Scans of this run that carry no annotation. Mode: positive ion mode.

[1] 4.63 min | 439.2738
**Strong (above 30% of base peak)** 95.087 97.065 102.047 111.082 133.104 145.103 147.117 168.043 189.118 195.097 197.064 201.053 201.078 205.117 221.113 223.088 225.045 266.151 267.117 305.110 371.103 436.274 437.272
**Medium (5-30%)** 107.044 111.046 121.067 211.089 437.215

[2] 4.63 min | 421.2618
**Strong (above 30% of base peak)** 419.240
**Medium (5-30%)** 109.060 114.097 124.121 153.102 157.101 167.063 180.089 185.127 202.079 205.973 209.049 210.136 211.092 233.114 247.136 250.115 267.161 306.069 308.216 338.231 348.144 351.223 361.237 362.230 389.200 415.458 418.261

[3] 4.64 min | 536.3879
**Strong (above 30% of base peak)** 184.074 335.183 419.240 517.316 533.305 534.312
**Medium (5-30%)** 98.985 104.109 124.999 149.101 161.055 181.051 223.129 277.184 333.210 351.201 353.229 363.213 417.260 418.227 420.247 433.254 434.274 461.247 477.281 478.282 518.323 533.341

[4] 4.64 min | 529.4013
**Strong (above 30% of base peak)** 71.081 107.084 109.120 131.082 133.100 139.070 151.108 153.089 163.067 165.128 200.826 261.106 261.190 277.219 279.159 287.126 289.862 295.178 333.169 363.208 375.175 401.220 417.220 427.209 511.277 514.280 515.404 527.788

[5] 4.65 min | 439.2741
**Strong (above 30% of base peak)** 199.130 251.129 436.280
**Medium (5-30%)** 99.042 105.069 111.079 123.011 128.062 133.061 139.079 142.078 144.053 147.076 158.063 168.103 172.078 177.049 189.066 191.141 203.081 204.076 207.113 209.153 249.147 281.694 377.223 402.266 437.257

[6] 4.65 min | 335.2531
**Strong (above 30% of base peak)** 72.052 107.086 109.064 110.057 116.928 121.056 141.158 148.020 149.069 153.056 171.117 195.094 199.009 205.015 211.064 211.110 216.059 216.088 217.242 222.149 225.108 237.022 239.140 247.130 255.947 259.113 317.208 333.199

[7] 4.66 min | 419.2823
**Strong (above 30% of base peak)** 107.084 109.103 144.079 211.101 227.126 229.143 233.114 349.191 361.157 361.229 399.243 417.258
**Medium (5-30%)** 97.098 108.931 110.107 118.071 148.076 149.096 156.975 162.101 187.072 187.094 189.030 198.001 227.063 293.106 316.146 401.259

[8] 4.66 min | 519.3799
**Strong (above 30% of base peak)** 107.091 163.074 207.102 251.118 333.162 417.264 501.314 503.334 517.311
**Medium (5-30%)** 125.058 180.137 192.138 215.179 227.125 263.130 268.179 291.190 299.140 305.133 322.163 335.212 351.233 420.230 437.775 461.241 502.327 504.354 505.325

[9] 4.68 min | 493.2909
**Strong (above 30% of base peak)** 249.111 250.114 305.137 491.304
**Medium (5-30%)** 119.087 131.086 135.079 163.110 167.072 197.140 201.093 211.098 267.124 267.156 268.132 291.151 295.179 303.199 306.138 335.177 337.190 343.151 375.363 380.206 420.279 433.262 474.266 491.243

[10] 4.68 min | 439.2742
**Strong (above 30% of base peak)** 95.091 105.068 119.047 120.054 131.083 133.102 135.080 143.088 147.042 153.073 155.109 174.064 174.098 189.074 199.089 213.055 219.104 235.144 237.114 271.130 277.178 279.162 287.130 319.155 322.121 422.332 436.281 437.260

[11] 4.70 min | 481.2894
**Strong (above 30% of base peak)** 95.048 95.082 95.099 107.088 129.069 147.109 159.118 161.100 165.083 167.077 167.092 181.081 185.125 191.117 203.050 211.076 211.110 227.141 233.901 242.897 253.134 256.123 291.118 308.206 319.176 369.305 433.239 479.250

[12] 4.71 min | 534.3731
**Strong (above 30% of base peak)** 184.073
**Medium (5-30%)** 104.108 119.085 124.998 137.095 177.059 191.101 193.120 249.142 251.126 265.148 277.176 293.138 293.172 295.152 319.154 335.186 359.224 377.190 393.226 419.242 420.233 433.249 515.294 517.313 517.386 518.331 532.289

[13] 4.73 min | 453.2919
**Strong (above 30% of base peak)** 105.067 209.121 451.269
**Medium (5-30%)** 49.924 91.060 104.062 117.069 119.090 149.096 151.111 153.024 161.140 163.075 163.113 176.037 188.042 192.120 204.187 239.127 248.081 265.183 267.159 278.920 297.156 305.172 362.371 391.242 450.295

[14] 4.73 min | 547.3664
**Strong (above 30% of base peak)** 171.101 213.113 227.129 335.189 373.222 545.341
**Medium (5-30%)** 107.086 137.056 165.091 193.122 205.123 221.076 235.095 245.138 249.109 267.146 277.176 333.172 335.200 355.212 361.202 383.205 449.243 489.297 503.318 531.330 545.234 545.419

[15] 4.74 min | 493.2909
**Strong (above 30% of base peak)** 61.071 97.068 117.885 119.087 121.100 123.119 135.077 137.061 142.083 151.078 152.083 155.035 167.062 189.125 191.103 249.112 251.127 261.110 273.188 277.178 283.881 299.106 305.134 320.232 329.212 334.191 490.280 491.298

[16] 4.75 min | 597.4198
**Strong (above 30% of base peak)** 353.230 379.215 409.257 595.347
**Medium (5-30%)** 105.070 135.081 147.120 149.103 167.071 191.102 193.125 195.101 227.133 241.140 245.154 267.117 277.165 310.174 321.111 349.201 354.229 365.202 380.209 393.212 393.224 407.234 408.247 537.292

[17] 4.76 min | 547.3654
**Strong (above 30% of base peak)** 545.343 547.361
**Medium (5-30%)** 97.100 119.088 133.099 151.111 157.088 161.100 191.106 193.124 249.146 251.129 261.109 277.173 278.111 279.154 293.148 293.178 305.129 333.165 335.185 337.164 345.203 393.217 409.212 433.220 435.233 443.280

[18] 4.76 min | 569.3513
**Strong (above 30% of base peak)** 105.068 109.106 111.084 125.094 133.102 139.112 151.110 179.068 227.124 243.121 261.109 275.199 291.109 291.174 331.080 377.196 392.239 492.253 513.275 550.355 566.372 567.311 567.347
**Medium (5-30%)** 155.110 164.082 184.079 227.051 307.204

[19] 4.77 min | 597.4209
**Strong (above 30% of base peak)** 123.042 125.100 155.102 163.115 184.075 207.107 227.129 239.126 245.140 249.144 279.162 295.145 335.179 349.195 353.231 378.218 379.211 385.220 409.249 421.224 437.251 456.229 479.277 557.321 579.308 579.361 595.343 595.410

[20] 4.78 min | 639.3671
**Strong (above 30% of base peak)** 105.070 107.082 125.094 145.098 162.081 179.106 184.070 207.103 213.127 287.130 333.145 333.205 349.199 353.185 361.237 381.188 387.231 409.229 423.196 423.254 425.210 441.202 467.217 595.308 623.343 636.380 637.323 637.380

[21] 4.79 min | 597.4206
**Strong (above 30% of base peak)** 171.100 227.140 267.121 409.258 439.243 579.347 594.393 595.340
**Medium (5-30%)** 93.079 123.044 193.118 202.097 251.129 273.126 277.167 291.157 293.181 305.172 309.168 335.182 379.202 379.228 395.803 440.233 479.273 561.344 577.337 594.324

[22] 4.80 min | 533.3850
**Strong (above 30% of base peak)** 171.099 184.073 335.181 351.211 393.225 431.243 516.297 517.302 531.301 531.367 533.381
**Medium (5-30%)** 125.001 149.128 157.087 165.085 203.098 236.154 245.147 249.138 261.107 273.198 309.187 319.154 337.190 349.205 356.227 419.239 433.294

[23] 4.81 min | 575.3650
**Strong (above 30% of base peak)** 107.086 125.098 139.074 157.085 171.102 213.113 227.128
**Medium (5-30%)** 111.081 214.115 228.132 231.126 245.137 263.165 291.161 335.221 348.197 361.199 362.197 369.194 383.204 387.201 401.222 419.235 437.250 461.250 463.272 521.277 531.322

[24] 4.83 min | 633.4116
**Strong (above 30% of base peak)** 171.103 227.123 245.137 249.147 253.167 263.128 335.220 336.228 349.206 375.219 447.269 613.321 631.337 631.392
**Medium (5-30%)** 109.097 133.104 167.107 265.148 271.158 293.177 307.188 309.167 349.164 351.215 415.235 461.264 518.285 519.299

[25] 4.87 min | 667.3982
**Strong (above 30% of base peak)** 107.088 121.126 136.087 159.120 183.097 184.070 191.101 199.077 219.177 227.132 233.132 251.125 263.121 263.151 283.114 351.216 353.281 361.198 367.133 377.230 438.225 445.210 451.222 509.294 609.255 650.328 663.432 665.360

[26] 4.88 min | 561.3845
**Strong (above 30% of base peak)** 111.084 125.097 139.075 157.087 171.102 213.109 227.127 245.140 363.211 373.223 543.321 559.324
**Medium (5-30%)** 107.087 123.080 163.071 172.105 228.133 231.121 355.211 369.220 383.207 387.243 401.221 421.253 447.273 525.300 544.319 545.342

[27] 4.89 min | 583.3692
**Strong (above 30% of base peak)** 123.083 125.097 211.096 227.127 279.165 395.204 396.203 409.223 423.202 581.331
**Medium (5-30%)** 109.062 111.083 151.111 171.100 173.101 173.131 197.076 213.111 233.114 249.104 259.179 277.216 397.210 410.214 425.211 437.221 580.338 580.354

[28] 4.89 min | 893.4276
**Strong (above 30% of base peak)** 177.054
**Medium (5-30%)** 97.065 117.030 121.098 137.059 138.066 145.029 149.059 149.095 151.074 161.056 175.074 178.058 178.089 184.079 203.111 253.190 267.154 297.107 305.082 306.087 316.286 351.163 361.187 407.244 409.211 537.310 580.341

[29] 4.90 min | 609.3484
**Strong (above 30% of base peak)** 56.986 93.068 147.088 159.115 161.094 185.084 209.083 209.117 221.122 227.124 227.148 251.127 291.167 319.188 335.204 348.178 351.249 365.189 384.062 391.210 421.182 435.195 441.239 606.407 607.336 607.354 607.369
**Medium (5-30%)** 235.106

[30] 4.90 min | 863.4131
**Strong (above 30% of base peak)** 137.061 145.028 177.054
**Medium (5-30%)** 117.032 145.098 151.080 153.090 175.083 184.074 203.106 205.051 209.133 225.106 227.129 239.133 245.137 283.164 305.133 307.101 316.284 325.036 373.220 376.759 390.201 491.286 593.316 859.471 861.562

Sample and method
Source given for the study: LapTop
Acquired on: maXis
Study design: 47 runs from 96-well plate positions, measured on a maXis instrument.
Dataset: LapTop v2
MassIVE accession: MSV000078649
